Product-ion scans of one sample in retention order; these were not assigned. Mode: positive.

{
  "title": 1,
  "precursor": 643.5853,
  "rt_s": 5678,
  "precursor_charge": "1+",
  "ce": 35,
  "x": [207.0109, 289.0485, 308.7906, 334.1379, 344.1357, 388.3098, 402.4349, 464.3712, 471.4989, 473.0209, 477.1341, 504.8093, 509.7525, 530.8759, 533.1653, 591.3417, 599.3134, 608.4791, 612.2939, 625.2172, 626.4589],
  "ab": [234, 698, 112, 358, 275, 459, 324, 508, 643, 238, 585, 442, 587, 179, 630, 710, 392, 276, 462, 1000, 246]
}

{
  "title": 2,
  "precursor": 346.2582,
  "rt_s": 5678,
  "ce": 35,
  "x": [123.1546, 169.0103, 189.1176, 197.0911, 199.1514, 215.8684, 221.0962, 222.8926, 232.1132, 234.1125, 235.1876, 236.0796, 243.2660, 261.0136, 275.2932, 279.2657, 281.0933, 290.1341, 293.0007, 297.2644, 305.2500, 308.8211, 310.1399, 311.1012, 315.2601, 317.2917, 328.1075, 328.9156],
  "ab": [38, 194, 69, 45, 152, 30, 49, 45, 132, 49, 73, 48, 32, 52, 32, 110, 129, 32, 133, 65, 40, 70, 603, 60, 95, 67, 1000, 617]
}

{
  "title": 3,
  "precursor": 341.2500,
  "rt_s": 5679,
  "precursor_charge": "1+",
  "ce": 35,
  "x": [107.0842, 109.0462, 121.0489, 135.1743, 135.9784, 142.9941, 149.0046, 157.0350, 158.8866, 169.1625, 172.9726, 174.9618, 175.9525, 186.9311, 192.9782, 196.7632, 211.1396, 223.0910, 245.0508, 247.1460, 277.2356, 285.1103, 291.1996, 295.3524, 305.2817, 309.2849, 314.1719, 323.2510],
  "ab": [16, 15, 62, 11, 11, 35, 32, 19, 13, 53, 39, 23, 15, 30, 12, 14, 56, 14, 25, 100, 17, 20, 17, 12, 89, 11, 12, 1000]
}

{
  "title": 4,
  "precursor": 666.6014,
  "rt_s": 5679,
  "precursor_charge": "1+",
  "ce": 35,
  "x": [347.1829, 380.9924, 410.7245, 438.5242, 453.4799, 471.3145, 509.7140, 528.6151, 536.4576, 561.9904, 583.1650, 585.3847, 616.8655, 620.9998, 623.5324, 631.4528, 648.3140, 648.9276],
  "ab": [203, 74, 712, 139, 283, 186, 683, 598, 304, 843, 929, 110, 354, 456, 158, 311, 1000, 440]
}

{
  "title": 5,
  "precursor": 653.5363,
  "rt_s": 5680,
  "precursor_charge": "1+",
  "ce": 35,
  "x": [215.0698, 243.0856, 265.2211, 271.1600, 383.4142, 387.1171, 389.2463, 395.1482, 401.1860, 403.2695, 405.4543, 407.0673, 439.2700, 443.3538, 453.3424, 471.2266, 493.4359, 558.6549, 566.9107, 575.9227, 599.5327, 609.2444, 622.8721, 625.0393, 635.7018, 637.2172, 637.8815, 639.2681],
  "ab": [20, 21, 66, 52, 105, 11, 13, 14, 22, 26, 17, 13, 81, 51, 30, 29, 21, 34, 21, 47, 128, 39, 12, 11, 1000, 23, 21, 27]
}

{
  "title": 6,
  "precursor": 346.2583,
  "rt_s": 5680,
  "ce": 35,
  "x": [106.8709, 108.9767, 133.0491, 134.9686, 151.0604, 166.8898, 180.9888, 194.0270, 209.2539, 221.0424, 235.1264, 250.1140, 257.2910, 261.1792, 264.3116, 268.9646, 275.2769, 279.2701, 293.0789, 297.1238, 304.8396, 309.3365, 310.1484, 310.9949, 315.2214, 327.1079, 328.3537, 329.2002],
  "ab": [58, 54, 93, 147, 202, 45, 58, 55, 54, 49, 66, 91, 80, 131, 105, 93, 149, 247, 165, 291, 149, 135, 218, 121, 85, 93, 1000, 354]
}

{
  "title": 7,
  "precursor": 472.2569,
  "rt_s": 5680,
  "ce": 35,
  "x": [161.0210, 199.0008, 201.9431, 219.1415, 255.0206, 299.1921, 368.3201, 371.0178, 390.2896, 403.0480, 413.2304, 418.9716, 423.4722, 426.1656, 428.2538, 429.2792, 431.4056, 437.1585, 437.9624, 441.1931, 444.4486, 450.7204, 454.1446, 463.3409],
  "ab": [55, 224, 205, 49, 155, 341, 96, 155, 87, 150, 269, 606, 93, 683, 104, 109, 113, 530, 99, 182, 128, 166, 1000, 319]
}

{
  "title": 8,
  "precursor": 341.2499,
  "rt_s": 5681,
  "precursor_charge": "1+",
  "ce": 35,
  "x": [121.1125, 131.0760, 135.1494, 142.9803, 157.0042, 169.0451, 173.0706, 183.0328, 187.1898, 197.2473, 199.2144, 204.9385, 211.1528, 223.0932, 245.0448, 247.2261, 257.2074, 259.1264, 271.2998, 295.3438, 299.0708, 299.9493, 305.2902, 323.3050],
  "ab": [18, 15, 32, 34, 16, 43, 52, 16, 17, 12, 12, 11, 74, 13, 11, 77, 10, 10, 12, 26, 27, 10, 36, 1000]
}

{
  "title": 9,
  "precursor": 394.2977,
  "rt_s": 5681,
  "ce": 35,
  "x": [136.8664, 138.9882, 141.1270, 161.1461, 212.2164, 224.1992, 235.2002, 239.1711, 240.2488, 257.1711, 283.1527, 295.0710, 312.1377, 313.3450, 326.7352, 327.3882, 341.3140, 345.0333, 348.2071, 350.0290, 352.2105, 353.2223, 363.1603, 365.3817, 376.2104, 377.2668],
  "ab": [68, 79, 22, 63, 42, 91, 49, 98, 115, 339, 62, 54, 37, 80, 73, 180, 139, 406, 118, 199, 151, 142, 466, 394, 426, 1000]
}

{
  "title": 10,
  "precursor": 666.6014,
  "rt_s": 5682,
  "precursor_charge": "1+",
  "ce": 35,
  "x": [239.1167, 268.8088, 279.3273, 319.0793, 386.0770, 401.1652, 440.5190, 505.3290, 508.0831, 516.1570, 522.6310, 530.9192, 562.1385, 564.5620, 565.3485, 597.2805, 602.5457, 612.2449, 617.5495, 620.0698, 623.6966, 630.1250, 648.2700, 649.6378],
  "ab": [101, 523, 103, 185, 139, 194, 122, 242, 420, 190, 52, 122, 208, 77, 101, 153, 268, 47, 462, 133, 427, 141, 1000, 456]
}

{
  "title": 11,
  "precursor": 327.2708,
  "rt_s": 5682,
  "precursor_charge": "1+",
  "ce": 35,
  "x": [130.0013, 137.0303, 142.0256, 156.9815, 157.9868, 182.0071, 184.1960, 199.9271, 214.1461, 228.2038, 239.2135, 250.3071, 254.2605, 279.1007, 281.3346, 282.2949, 292.2023, 293.0270, 296.9847, 300.3059, 310.2589, 311.2913],
  "ab": [27, 12, 24, 25, 16, 10, 18, 13, 71, 15, 13, 37, 12, 88, 17, 18, 16, 45, 144, 20, 1000, 73]
}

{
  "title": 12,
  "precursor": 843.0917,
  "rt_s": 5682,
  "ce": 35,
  "x": [283.8232, 457.3546, 465.3770, 545.8539, 551.8433, 615.2835, 647.4637, 654.2130, 676.6082, 697.4831, 757.6590, 789.2098, 797.6893, 803.9163, 806.3368, 806.9473, 816.2148, 824.4555],
  "ab": [49, 587, 504, 98, 475, 173, 165, 1000, 207, 251, 219, 90, 521, 124, 746, 62, 749, 713]
}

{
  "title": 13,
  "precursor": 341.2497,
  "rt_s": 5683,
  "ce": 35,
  "x": [111.0352, 117.0026, 120.9634, 125.1349, 130.9978, 135.0199, 141.0966, 142.9646, 158.8545, 169.0775, 173.1088, 183.1604, 187.1886, 199.0757, 201.1317, 211.0613, 222.8312, 229.2252, 239.2606, 247.0876, 251.1461, 253.2167, 285.2893, 287.0457, 305.1514, 323.2622, 332.9874],
  "ab": [19, 19, 24, 14, 12, 20, 14, 63, 22, 67, 84, 13, 24, 10, 31, 36, 11, 16, 13, 51, 19, 22, 11, 33, 60, 1000, 19]
}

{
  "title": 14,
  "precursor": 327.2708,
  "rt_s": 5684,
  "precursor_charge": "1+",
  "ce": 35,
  "x": [130.1273, 144.9411, 154.9326, 155.8403, 157.8579, 168.9965, 185.1212, 200.0410, 214.2051, 215.1433, 226.0389, 227.2360, 228.1456, 268.1531, 279.1938, 282.2800, 292.2162, 297.2351, 310.1713, 311.2310],
  "ab": [21, 11, 30, 12, 17, 18, 14, 16, 35, 12, 12, 10, 42, 19, 99, 27, 57, 97, 1000, 33]
}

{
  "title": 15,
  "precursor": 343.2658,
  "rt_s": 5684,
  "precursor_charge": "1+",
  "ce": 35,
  "x": [110.9995, 122.9583, 189.1710, 249.1900, 256.2063, 259.2614, 300.8922, 307.0596, 311.3357, 325.3136, 341.1111],
  "ab": [20, 12, 18, 36, 15, 11, 29, 64, 15, 1000, 19]
}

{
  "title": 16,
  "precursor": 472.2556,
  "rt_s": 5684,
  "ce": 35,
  "x": [148.9392, 180.9965, 184.9486, 203.1945, 218.2103, 251.1633, 261.1746, 265.1218, 269.0374, 287.2727, 292.8929, 323.2491, 327.6535, 340.9705, 376.2798, 386.4104, 399.3831, 403.1513, 413.4838, 418.9210, 423.4007, 430.0124, 430.9033, 436.0113, 436.9552, 446.9790, 454.2202, 455.2687],
  "ab": [39, 41, 61, 43, 35, 57, 33, 37, 52, 75, 45, 36, 72, 168, 39, 26, 27, 37, 44, 108, 121, 32, 209, 54, 77, 28, 1000, 56]
}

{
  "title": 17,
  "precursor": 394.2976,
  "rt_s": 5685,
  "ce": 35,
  "x": [124.9144, 142.8833, 186.2120, 188.9963, 195.9820, 219.2570, 237.0263, 262.9445, 281.0908, 291.0496, 297.6904, 298.3451, 306.2342, 307.3572, 320.3742, 322.2251, 327.3689, 336.3948, 345.0989, 348.2138, 351.8145, 353.2367, 359.1775, 363.1144, 366.3539, 374.7852, 376.2819, 377.4289],
  "ab": [15, 80, 31, 30, 18, 17, 110, 105, 12, 37, 47, 30, 29, 35, 17, 117, 18, 84, 302, 77, 92, 198, 28, 65, 34, 107, 1000, 77]
}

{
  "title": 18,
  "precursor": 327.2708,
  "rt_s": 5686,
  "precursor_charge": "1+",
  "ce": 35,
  "x": [128.9871, 143.1217, 144.1053, 155.9115, 158.9452, 169.0232, 170.1225, 213.2208, 213.9905, 222.9047, 227.1630, 228.2135, 234.1153, 240.0558, 249.0712, 254.2169, 265.2988, 279.2013, 282.2943, 292.3499, 297.0703, 310.1374, 311.2097],
  "ab": [18, 19, 12, 13, 10, 20, 20, 36, 50, 14, 18, 13, 13, 14, 17, 11, 22, 169, 52, 54, 172, 1000, 64]
}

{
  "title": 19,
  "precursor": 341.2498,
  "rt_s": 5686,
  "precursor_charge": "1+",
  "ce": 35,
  "x": [108.9730, 120.8476, 125.0825, 137.0773, 160.9918, 240.1329, 249.0840, 289.1346, 305.2292, 307.3454, 311.1508, 312.3162, 325.3080],
  "ab": [19, 11, 12, 27, 14, 12, 20, 11, 14, 60, 10, 13, 1000]
}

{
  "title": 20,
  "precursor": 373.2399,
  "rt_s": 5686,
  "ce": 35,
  "x": [121.0709, 136.9470, 145.0011, 173.1460, 175.1321, 179.2215, 197.1309, 207.0613, 212.9022, 239.1773, 244.9823, 246.9362, 261.2100, 264.9915, 279.0928, 281.2818, 299.3611, 309.2222, 311.3699, 324.3415, 337.3790, 340.9582, 342.2701, 344.3417, 354.7788, 355.4266, 356.2509, 359.0695],
  "ab": [45, 19, 24, 30, 45, 21, 94, 46, 26, 91, 45, 101, 102, 149, 253, 239, 32, 20, 35, 45, 52, 23, 20, 54, 726, 1000, 21, 24]
}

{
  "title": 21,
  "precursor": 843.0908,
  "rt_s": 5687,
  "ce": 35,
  "x": [226.9720, 280.0932, 438.5022, 457.3271, 484.2043, 542.4629, 640.8111, 796.6477, 799.5497, 807.3802, 824.6179, 825.7116, 833.3463],
  "ab": [215, 722, 613, 341, 325, 276, 244, 922, 426, 896, 1000, 824, 474]
}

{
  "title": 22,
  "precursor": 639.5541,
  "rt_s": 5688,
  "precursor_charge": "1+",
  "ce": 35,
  "x": [219.2368, 233.2143, 285.2024, 305.1275, 369.8259, 373.0043, 387.2896, 389.3928, 406.2305, 412.3018, 433.4366, 442.9455, 526.9824, 537.4313, 539.1230, 579.7128, 585.8147, 611.5674, 621.3913, 623.1392],
  "ab": [294, 358, 365, 96, 203, 229, 520, 557, 264, 129, 269, 142, 64, 159, 463, 251, 110, 73, 1000, 237]
}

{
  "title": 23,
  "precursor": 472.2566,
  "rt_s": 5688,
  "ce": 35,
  "x": [169.0670, 200.9033, 219.0430, 239.2766, 259.1151, 275.2656, 276.0721, 277.2529, 283.2861, 285.1865, 303.3228, 356.2572, 359.2869, 361.1773, 395.0959, 401.2029, 405.4711, 413.3875, 418.8663, 423.4918, 426.3318, 426.9668, 436.2654, 437.3062, 441.3394, 444.6879, 454.3354, 455.2404],
  "ab": [60, 53, 55, 29, 44, 45, 72, 40, 27, 37, 91, 64, 98, 36, 130, 69, 46, 47, 206, 119, 138, 79, 57, 203, 145, 59, 1000, 80]
}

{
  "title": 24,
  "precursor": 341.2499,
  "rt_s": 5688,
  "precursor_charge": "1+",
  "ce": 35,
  "x": [122.9967, 147.1921, 150.9553, 175.1612, 207.1285, 247.1081, 248.8999, 264.8393, 283.3103, 293.9919, 300.1588, 301.0572, 307.3351, 311.0997, 325.3008],
  "ab": [12, 13, 25, 15, 10, 11, 29, 13, 13, 27, 16, 30, 70, 12, 1000]
}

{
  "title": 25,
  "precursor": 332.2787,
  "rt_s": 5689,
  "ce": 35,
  "x": [134.0028, 155.1914, 187.1433, 210.8669, 213.1815, 218.9817, 226.7580, 237.0859, 252.8867, 261.0510, 267.1877, 269.1476, 270.2897, 272.9080, 276.1079, 279.2794, 282.9416, 289.1174, 297.2113, 300.8452, 309.0026, 314.0928, 314.9001],
  "ab": [202, 143, 62, 151, 46, 409, 54, 143, 69, 344, 57, 120, 207, 47, 146, 250, 96, 302, 112, 37, 108, 1000, 726]
}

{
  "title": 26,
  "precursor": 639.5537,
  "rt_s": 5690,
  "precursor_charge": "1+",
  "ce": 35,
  "x": [191.2144, 218.9061, 289.3329, 299.1021, 309.2975, 358.9183, 363.4418, 369.0482, 371.2200, 383.2469, 387.3120, 389.4505, 390.9697, 405.2939, 406.8953, 425.1661, 511.1028, 527.6718, 577.4145, 579.1963, 583.8156, 594.9803, 603.3259, 607.4986, 611.4899, 621.4744, 622.3370, 623.1656],
  "ab": [145, 61, 75, 73, 72, 96, 70, 50, 68, 70, 286, 490, 44, 58, 239, 55, 51, 70, 86, 38, 30, 208, 103, 87, 246, 1000, 319, 34]
}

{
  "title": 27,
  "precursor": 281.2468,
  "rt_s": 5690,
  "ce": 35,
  "x": [102.9807, 105.0233, 109.0260, 123.0576, 124.9727, 135.0173, 161.0927, 167.1235, 168.9367, 171.0338, 178.8519, 183.0001, 187.1600, 189.1905, 200.7685, 211.2318, 221.2211, 223.2332, 224.9389, 233.1347, 235.2688, 239.2253, 245.2283, 249.0551, 250.0535, 253.2606, 263.0778, 265.0572],
  "ab": [16, 13, 29, 26, 30, 31, 24, 40, 31, 12, 33, 344, 19, 14, 12, 11, 11, 37, 13, 15, 33, 1000, 273, 13, 28, 49, 509, 86]
}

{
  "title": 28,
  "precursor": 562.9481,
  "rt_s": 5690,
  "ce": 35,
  "x": [181.1931, 260.8130, 277.2764, 311.9091, 327.3748, 349.1347, 351.3241, 417.1442, 433.3754, 442.9150, 448.0936, 451.2035, 453.3881, 455.8834, 464.5332, 474.7028, 488.4375, 492.0535, 505.7925, 507.8729, 513.3051, 516.5976, 521.9163, 527.5693, 531.3665, 543.2693, 544.1168, 545.5400],
  "ab": [92, 290, 174, 82, 542, 234, 106, 110, 124, 198, 208, 141, 183, 94, 94, 120, 203, 284, 230, 178, 91, 868, 198, 1000, 335, 211, 512, 821]
}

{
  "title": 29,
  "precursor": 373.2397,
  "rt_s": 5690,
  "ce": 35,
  "x": [131.9506, 159.1606, 225.0084, 231.9176, 253.3136, 273.0157, 339.2204, 342.0237, 349.7894, 352.9907, 355.3693, 356.3609],
  "ab": [26, 109, 43, 71, 49, 58, 54, 110, 68, 212, 1000, 83]
}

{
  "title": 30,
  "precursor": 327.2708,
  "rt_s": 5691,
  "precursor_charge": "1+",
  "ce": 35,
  "x": [98.0901, 154.9733, 166.9826, 171.1083, 177.1253, 187.0976, 191.0437, 196.0245, 201.0530, 215.1857, 227.2108, 229.0153, 241.1453, 242.2818, 243.1942, 251.1554, 253.1888, 269.2253, 280.3268, 288.2444, 297.7109, 309.2145, 311.2585],
  "ab": [40, 27, 24, 30, 42, 12, 23, 18, 16, 38, 23, 21, 15, 20, 23, 176, 172, 43, 163, 58, 37, 50, 1000]
}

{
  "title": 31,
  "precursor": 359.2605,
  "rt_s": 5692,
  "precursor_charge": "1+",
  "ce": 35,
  "x": [150.9139, 173.0213, 233.1291, 251.2737, 259.3187, 265.1638, 291.2184, 315.3105, 323.2192, 341.2506],
  "ab": [13, 27, 20, 362, 12, 92, 10, 27, 20, 1000]
}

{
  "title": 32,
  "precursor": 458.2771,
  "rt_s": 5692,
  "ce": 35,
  "x": [174.9832, 175.9478, 197.0238, 204.0404, 215.9217, 271.1763, 282.9105, 328.0783, 351.3314, 370.2568, 372.4615, 373.4471, 395.0177, 408.0077, 409.2873, 412.0018, 417.1133, 422.8814, 426.4825, 427.3537, 440.3342, 441.0186, 441.7570, 448.6871],
  "ab": [109, 58, 64, 135, 47, 105, 122, 48, 119, 59, 166, 135, 104, 221, 86, 116, 51, 186, 210, 49, 1000, 167, 263, 458]
}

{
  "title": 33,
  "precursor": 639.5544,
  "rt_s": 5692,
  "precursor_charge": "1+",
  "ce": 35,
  "x": [204.8272, 233.0449, 247.0643, 249.3012, 251.2586, 337.3057, 362.0312, 371.3512, 387.2246, 389.3958, 400.9146, 407.0928, 452.2479, 467.2802, 482.8977, 494.7335, 519.8450, 522.8821, 523.7955, 539.6802, 553.0862, 553.9924, 558.3095, 598.1853, 611.1625, 621.4123, 622.0546, 622.9752],
  "ab": [68, 60, 112, 65, 78, 59, 71, 234, 356, 1000, 82, 48, 100, 195, 64, 111, 109, 55, 122, 149, 87, 64, 132, 301, 266, 129, 229, 51]
}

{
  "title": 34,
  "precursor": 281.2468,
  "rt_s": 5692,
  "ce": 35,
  "x": [85.0381, 94.9963, 108.9870, 120.9884, 122.9534, 133.0861, 134.9797, 149.0538, 150.8731, 153.0798, 167.0763, 168.9606, 175.1725, 175.8971, 182.9631, 197.0320, 205.1143, 207.2045, 223.0638, 225.0515, 235.2127, 239.2090, 239.9883, 245.2982, 250.0013, 253.2028, 263.1490, 265.2301],
  "ab": [18, 32, 78, 29, 29, 20, 21, 17, 53, 20, 49, 100, 54, 14, 360, 74, 58, 20, 111, 72, 21, 1000, 17, 390, 30, 53, 784, 107]
}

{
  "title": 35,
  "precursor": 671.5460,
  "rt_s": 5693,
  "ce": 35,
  "x": [265.2316, 335.2522, 341.0876, 407.1816, 415.3516, 417.2022, 451.3462, 475.5643, 485.2414, 499.2083, 512.1909, 537.1496, 567.0266, 577.8383, 583.4489, 584.2299, 585.0466, 597.9377, 599.8375, 607.9587, 615.2798, 622.4042, 625.4033, 626.2936, 627.7322, 635.4944, 639.8731, 653.5019],
  "ab": [129, 11, 28, 18, 23, 32, 16, 17, 39, 44, 25, 17, 38, 24, 20, 45, 67, 13, 12, 46, 34, 60, 75, 37, 28, 45, 13, 1000]
}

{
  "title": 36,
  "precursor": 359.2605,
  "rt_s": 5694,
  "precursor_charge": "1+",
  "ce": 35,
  "x": [135.0867, 150.8420, 233.1127, 235.1792, 247.2908, 265.2379, 315.3411, 341.3063],
  "ab": [31, 18, 21, 30, 42, 170, 34, 1000]
}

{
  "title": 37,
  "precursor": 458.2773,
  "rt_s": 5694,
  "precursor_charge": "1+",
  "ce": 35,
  "x": [133.8887, 144.0249, 153.0589, 168.9880, 179.0231, 201.9830, 209.1354, 221.1606, 239.0519, 265.1461, 279.3396, 310.2610, 311.3295, 324.1146, 342.0312, 343.0849, 380.8974, 394.8494, 411.8999, 412.8097, 422.4451, 428.2152, 439.4096, 440.2309, 441.3207],
  "ab": [42, 73, 28, 18, 122, 73, 35, 100, 25, 87, 76, 49, 46, 22, 26, 82, 106, 113, 33, 57, 69, 77, 314, 1000, 345]
}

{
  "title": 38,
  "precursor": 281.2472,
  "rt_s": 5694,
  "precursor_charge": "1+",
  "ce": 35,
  "x": [68.9995, 95.0488, 96.9901, 110.9511, 121.1172, 137.1709, 140.9169, 149.1519, 152.9286, 154.8539, 163.1326, 169.0516, 175.1065, 179.1710, 182.9191, 187.0395, 205.0793, 211.2360, 223.2038, 227.0252, 237.1280, 239.2155, 245.2529, 246.2650, 250.0598, 253.1181, 263.1559, 265.0472],
  "ab": [13, 46, 13, 15, 26, 19, 37, 43, 43, 14, 22, 122, 30, 26, 367, 12, 108, 16, 59, 15, 25, 1000, 283, 13, 92, 21, 639, 72]
}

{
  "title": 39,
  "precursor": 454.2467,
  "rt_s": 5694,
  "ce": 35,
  "x": [153.1736, 157.0956, 159.0997, 161.0773, 185.1762, 192.8385, 244.0334, 245.9050, 263.1848, 281.3125, 282.1801, 289.9691, 319.9681, 328.7443, 364.0378, 364.9231, 371.0914, 397.8796, 401.3230, 404.2266, 405.4551, 407.7773, 408.9179, 418.4600, 419.3003, 435.4710, 436.2085, 437.0879],
  "ab": [87, 61, 43, 38, 41, 73, 52, 47, 91, 58, 86, 80, 55, 273, 287, 56, 61, 42, 108, 208, 110, 46, 222, 189, 125, 175, 1000, 287]
}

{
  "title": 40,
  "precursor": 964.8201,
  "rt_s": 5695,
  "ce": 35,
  "x": [660.6213, 772.4023, 822.3406, 851.7367, 920.0165],
  "ab": [771, 1000, 387, 735, 438]
}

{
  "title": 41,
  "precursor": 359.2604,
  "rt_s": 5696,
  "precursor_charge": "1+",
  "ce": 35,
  "x": [111.0391, 151.0044, 232.9317, 247.2126, 251.2442, 255.7374, 288.2668, 315.3058, 323.3697, 341.3022],
  "ab": [12, 32, 46, 49, 285, 11, 10, 32, 18, 1000]
}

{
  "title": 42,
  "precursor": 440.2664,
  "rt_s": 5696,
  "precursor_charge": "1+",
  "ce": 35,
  "x": [145.0981, 175.1373, 177.2208, 189.1149, 193.1111, 203.2086, 204.8102, 232.8557, 239.2459, 261.1703, 295.2012, 334.0546, 345.9446, 347.4042, 353.3049, 365.1375, 370.2180, 370.9766, 390.9756, 393.7319, 396.7643, 398.4388, 403.3304, 404.4723, 412.2455, 421.7552, 422.4252, 423.1557],
  "ab": [127, 61, 51, 147, 46, 51, 86, 103, 74, 49, 69, 87, 57, 48, 314, 57, 132, 70, 63, 88, 96, 120, 97, 319, 145, 736, 1000, 99]
}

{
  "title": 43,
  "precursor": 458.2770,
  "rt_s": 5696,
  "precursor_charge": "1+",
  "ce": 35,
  "x": [188.9322, 206.0539, 210.1134, 215.0259, 234.1133, 236.0623, 237.2128, 246.0434, 249.0999, 287.2790, 294.0361, 302.0198, 302.9558, 315.0906, 356.3624, 367.4096, 391.2984, 395.2859, 412.1706, 413.3765, 417.2365, 419.6777, 423.1601, 427.3148, 429.6917, 431.4842, 440.0919, 441.2242],
  "ab": [68, 94, 49, 61, 51, 116, 94, 43, 39, 78, 60, 64, 49, 35, 107, 85, 78, 45, 59, 34, 72, 63, 76, 122, 51, 64, 1000, 427]
}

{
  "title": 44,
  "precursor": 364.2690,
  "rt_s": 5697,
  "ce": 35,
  "x": [122.9420, 131.1369, 133.0319, 134.9592, 149.1304, 152.8750, 161.0728, 165.0600, 171.2052, 179.1718, 183.2235, 196.9057, 208.1486, 209.1518, 223.0196, 257.1986, 258.0660, 274.8531, 295.0230, 297.0926, 315.3033, 322.8168, 329.2522, 333.1400, 334.2478, 346.0949, 347.1392, 355.8106],
  "ab": [90, 119, 135, 278, 80, 164, 42, 81, 94, 47, 30, 56, 30, 69, 91, 48, 59, 34, 86, 207, 65, 50, 31, 364, 135, 1000, 432, 314]
}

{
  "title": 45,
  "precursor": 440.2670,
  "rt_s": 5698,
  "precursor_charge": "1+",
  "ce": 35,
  "x": [161.1250, 173.0211, 175.2000, 193.1176, 213.1840, 214.0454, 221.1705, 241.0289, 245.1963, 255.0628, 259.1947, 264.0596, 280.2173, 283.0459, 311.2471, 328.3931, 340.2282, 352.3040, 353.2484, 357.1347, 381.2125, 386.9541, 394.3214, 396.0600, 404.2979, 405.0291, 422.3001, 438.4145],
  "ab": [55, 120, 80, 60, 163, 63, 72, 90, 92, 69, 200, 102, 58, 147, 91, 78, 181, 54, 152, 104, 123, 304, 259, 53, 259, 387, 1000, 96]
}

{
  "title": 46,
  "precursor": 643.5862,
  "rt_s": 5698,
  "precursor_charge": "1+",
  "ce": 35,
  "x": [245.2909, 325.3032, 335.3672, 343.2277, 392.4014, 396.1109, 462.1843, 551.3719, 555.4797, 561.9039, 573.3696, 580.1585, 597.4440, 602.0779, 607.0407, 608.2331, 609.0144, 615.5692, 625.2806, 626.1912],
  "ab": [45, 246, 155, 36, 108, 18, 80, 179, 53, 103, 59, 107, 249, 146, 131, 48, 27, 256, 1000, 67]
}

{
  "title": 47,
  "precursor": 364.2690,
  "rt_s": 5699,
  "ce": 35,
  "x": [112.8945, 125.1294, 145.0669, 146.1136, 149.0117, 151.1265, 168.9013, 176.9804, 198.9009, 209.1030, 224.1364, 251.0965, 272.8549, 291.9845, 296.7662, 306.1379, 307.9334, 314.8749, 318.7615, 319.7846, 322.9456, 326.2475, 328.7324, 333.1571, 336.0258, 345.6994, 347.3827, 355.6747],
  "ab": [59, 93, 68, 72, 122, 46, 46, 47, 207, 111, 46, 166, 174, 104, 279, 84, 185, 378, 334, 431, 201, 152, 1000, 719, 61, 221, 53, 230]
}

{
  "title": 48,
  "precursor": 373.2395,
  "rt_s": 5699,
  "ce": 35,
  "x": [151.0946, 172.9500, 183.1902, 197.2075, 201.0724, 203.1893, 221.1161, 222.9814, 228.1428, 231.1464, 265.1105, 267.0074, 273.1479, 275.3118, 279.1940, 281.2330, 285.1288, 310.8605, 313.2821, 319.7229, 324.9684, 338.4096, 342.1775, 345.8925, 349.2013, 353.2814, 355.1415, 356.0526],
  "ab": [57, 31, 38, 23, 29, 29, 45, 88, 44, 59, 83, 44, 83, 22, 442, 190, 19, 28, 88, 19, 23, 60, 265, 17, 22, 79, 1000, 92]
}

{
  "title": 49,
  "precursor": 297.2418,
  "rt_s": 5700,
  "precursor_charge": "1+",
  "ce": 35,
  "x": [139.0154, 148.9106, 152.9473, 187.1092, 197.0881, 211.0902, 221.2393, 237.1618, 239.1842, 255.1832, 279.2060],
  "ab": [58, 10, 17, 15, 82, 15, 13, 23, 123, 26, 1000]
}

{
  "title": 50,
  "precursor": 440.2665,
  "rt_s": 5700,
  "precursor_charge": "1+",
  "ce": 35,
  "x": [168.9295, 171.1001, 173.0742, 184.8715, 216.2638, 221.2823, 245.2374, 258.8887, 263.2274, 277.3385, 281.0762, 339.4016, 345.8746, 354.2923, 370.8484, 381.3074, 384.2691, 386.1436, 387.0774, 394.2080, 397.3173, 399.4311, 404.4073, 405.3905, 421.6818, 422.2917, 423.2884, 424.2664],
  "ab": [60, 51, 106, 50, 102, 125, 51, 53, 81, 112, 107, 78, 97, 66, 52, 60, 63, 48, 167, 118, 86, 76, 169, 151, 587, 1000, 78, 97]
}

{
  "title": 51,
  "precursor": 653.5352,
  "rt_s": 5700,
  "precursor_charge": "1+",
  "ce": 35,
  "x": [186.8154, 203.0704, 209.1733, 221.0547, 247.2592, 291.1886, 327.1707, 341.0546, 372.1925, 383.2487, 387.3619, 401.4470, 403.3430, 425.1336, 438.8976, 443.4302, 471.5289, 511.9114, 535.2656, 536.1373, 594.5058, 599.4033, 608.9866, 617.5707, 619.3207, 635.5350, 636.3636, 639.1909],
  "ab": [20, 13, 24, 44, 53, 69, 46, 75, 35, 31, 27, 70, 70, 112, 11, 141, 27, 24, 39, 19, 97, 91, 141, 50, 35, 1000, 20, 44]
}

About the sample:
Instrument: LTQ-FT (Thermo Fisher Scientific)
Sample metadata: a blank or control run
Title: Untargeted metabolome analysis of foods using LC-MS (1)
